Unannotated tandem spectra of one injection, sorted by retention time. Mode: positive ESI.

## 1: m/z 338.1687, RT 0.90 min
102.056:63 129.099:9 130.050:34 148.060:100 149.062:15 195.109:14 219.074:10 227.098:11 241.080:34 241.127:13 244.129:25 258.152:22 259.091:25 286.151:46

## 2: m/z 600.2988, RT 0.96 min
203.064:4 214.119:3 222.124:5 240.134:15 245.075:9 262.097:8 309.155:3 311.208:4 321.191:10 339.202:8 357.177:4 371.227:9 453.253:3 600.299:100

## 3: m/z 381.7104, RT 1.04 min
129.104:23 136.075:100 137.078:12 156.076:11 181.096:24 215.137:26 239.148:24 240.133:13 264.134:7 270.146:8 292.127:37 343.228:8 380.192:34 381.710:26

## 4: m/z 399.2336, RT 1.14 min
158.092:11 159.094:3 175.114:4 188.070:20 189.075:2 197.128:16 205.097:18 206.103:2 230.116:2 244.127:2 244.157:3 271.175:5 315.135:2 399.234:100

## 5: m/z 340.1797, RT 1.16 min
110.072:27 147.076:17 155.094:12 186.092:6 188.070:7 227.100:17 244.129:100 245.131:12 249.101:12 266.124:29 288.109:10 299.166:7 305.132:7 323.148:28

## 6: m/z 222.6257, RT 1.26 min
84.044:53 115.080:41 130.021:30 130.048:97 131.048:68 139.049:25 173.126:87 178.088:24 181.933:22 185.121:23 201.123:100 207.114:30 213.086:25 214.080:22

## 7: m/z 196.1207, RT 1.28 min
93.069:11 98.065:9 101.106:9 120.081:100 121.084:10 130.075:8 130.089:8 154.072:12 169.108:8 169.139:16 170.162:8 180.097:10 180.111:9 196.117:20

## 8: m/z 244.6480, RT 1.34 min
86.095:100 87.093:49 98.053:41 130.086:56 147.078:60 147.111:70 166.072:42 180.081:42 182.104:56 201.120:44 217.132:63 227.108:45 229.109:57 242.153:61

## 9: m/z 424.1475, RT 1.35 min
102.056:26 130.046:43 147.074:100 165.105:30 177.096:27 201.087:19 213.089:20 241.079:29 244.126:44 259.098:23 276.129:30 345.140:30 345.162:25 422.209:23

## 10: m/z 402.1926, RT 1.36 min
102.054:16 148.061:100 171.114:18 201.121:24 203.099:29 229.118:13 230.114:28 235.092:66 240.133:18 270.183:22 332.147:88 333.149:19 393.689:12 400.238:29

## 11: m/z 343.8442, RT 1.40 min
120.083:54 130.083:62 147.115:55 171.113:50 211.104:58 215.140:56 217.133:71 227.110:51 229.147:68 244.126:52 244.171:96 249.076:58 266.151:53 341.178:100

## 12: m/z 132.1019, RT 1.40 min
86.096:33 132.103:100

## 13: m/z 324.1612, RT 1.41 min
157.102:13 183.117:11 183.148:19 200.153:15 213.092:14 229.151:60 230.160:11 244.138:11 254.128:13 255.105:17 272.103:12 272.135:100 292.162:15 301.160:24

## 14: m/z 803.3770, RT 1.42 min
228.127:9 244.129:53 245.129:12 332.137:24 355.159:12 442.263:9 444.247:27 445.243:8 472.241:21 573.282:10 574.285:11 582.319:26 583.328:11 803.376:100

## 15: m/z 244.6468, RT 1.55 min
84.084:17 120.081:30 129.103:42 130.083:10 147.073:15 147.113:25 169.102:12 197.168:15 217.133:100 218.139:13 226.127:17 226.151:18 229.122:13 243.133:13

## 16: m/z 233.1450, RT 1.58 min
95.057:32 110.069:100 116.070:57 120.079:30 160.074:21 166.060:76 175.090:20 178.140:36 188.067:33 189.074:18 191.093:19 203.080:21 207.112:37 223.159:29

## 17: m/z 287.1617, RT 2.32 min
102.057:15 116.067:100 120.080:28 129.103:24 169.111:17 174.087:14 186.131:13 192.100:16 214.127:44 215.130:23 217.128:24 245.130:19 251.151:22 276.166:15

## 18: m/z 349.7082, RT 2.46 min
132.101:18 143.119:100 171.111:92 172.115:13 183.148:69 199.110:22 199.144:28 211.147:22 215.141:26 217.118:95 218.126:14 312.190:58 313.198:19 318.164:37

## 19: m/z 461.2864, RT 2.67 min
110.073:17 178.133:14 183.148:14 197.127:14 211.142:11 223.155:36 229.155:100 230.158:12 251.152:49 252.150:14 263.137:32 360.188:32 459.257:49 461.285:98

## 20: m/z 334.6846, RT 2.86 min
86.096:6 167.080:9 183.149:10 184.107:15 195.081:5 201.123:100 202.128:13 212.102:48 213.103:6 229.116:19 229.155:59 230.161:5 264.131:5 309.145:8

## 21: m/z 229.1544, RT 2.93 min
105.063:12 116.068:11 125.071:12 154.031:17 167.076:8 182.097:16 210.119:13 229.151:100

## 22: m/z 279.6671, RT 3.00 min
120.080:100 121.082:17 166.086:68 167.114:10 171.149:75 172.150:14 173.153:9 180.101:22 182.118:23 183.127:11 197.126:27 199.141:73 200.149:15 263.134:18

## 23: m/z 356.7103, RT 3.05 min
116.072:11 141.100:5 183.126:6 183.154:4 195.119:4 197.101:4 198.127:4 223.121:8 229.099:5 229.153:100 230.151:10 240.145:37 241.158:4 300.172:6

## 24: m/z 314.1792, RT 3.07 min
86.097:51 116.074:10 120.080:10 127.081:17 155.083:9 217.133:95 218.137:21 229.157:38 230.161:8 245.127:100 246.131:21 257.148:7 284.134:14 302.149:38

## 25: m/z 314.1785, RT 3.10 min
86.092:21 86.106:27 116.072:36 120.082:33 178.082:26 201.130:20 217.134:100 218.131:45 229.147:40 245.130:76 246.125:36 249.097:28 287.190:25 302.147:21

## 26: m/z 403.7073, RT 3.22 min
116.071:35 120.080:36 148.057:34 169.098:15 217.139:14 219.149:27 229.155:18 231.152:15 244.138:18 245.109:100 247.152:17 261.124:17 316.157:19 365.193:15

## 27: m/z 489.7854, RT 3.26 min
116.070:36 171.150:9 173.128:23 199.143:7 203.101:24 226.115:17 229.154:59 230.155:8 245.127:7 275.150:9 326.207:100 327.213:17 340.156:21 453.244:21

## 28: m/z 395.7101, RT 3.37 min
86.093:9 116.071:20 120.082:10 136.074:23 217.132:31 229.154:100 233.125:28 237.133:10 245.129:31 252.134:10 261.122:17 286.177:13 302.150:19 383.219:9

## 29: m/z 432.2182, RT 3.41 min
116.070:11 118.084:5 120.081:100 121.081:6 169.098:15 217.131:7 223.108:30 224.110:7 227.104:15 229.159:10 245.125:6 246.133:5 263.139:5 397.203:5

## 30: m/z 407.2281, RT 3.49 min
106.063:4 116.072:10 129.108:3 130.055:5 136.085:3 165.103:12 193.097:21 194.099:5 210.059:4 215.094:9 215.138:100 216.128:7 264.115:5 289.084:5

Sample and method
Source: Staphylococcus epidermidis
MS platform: maXis
Material: bacterial culture supernatant extract
Setting: healthy human skin isolate
Extract: methanol
Medium: Tryptic Soy Broth
Title: Staphylococcus healthy skin isolates
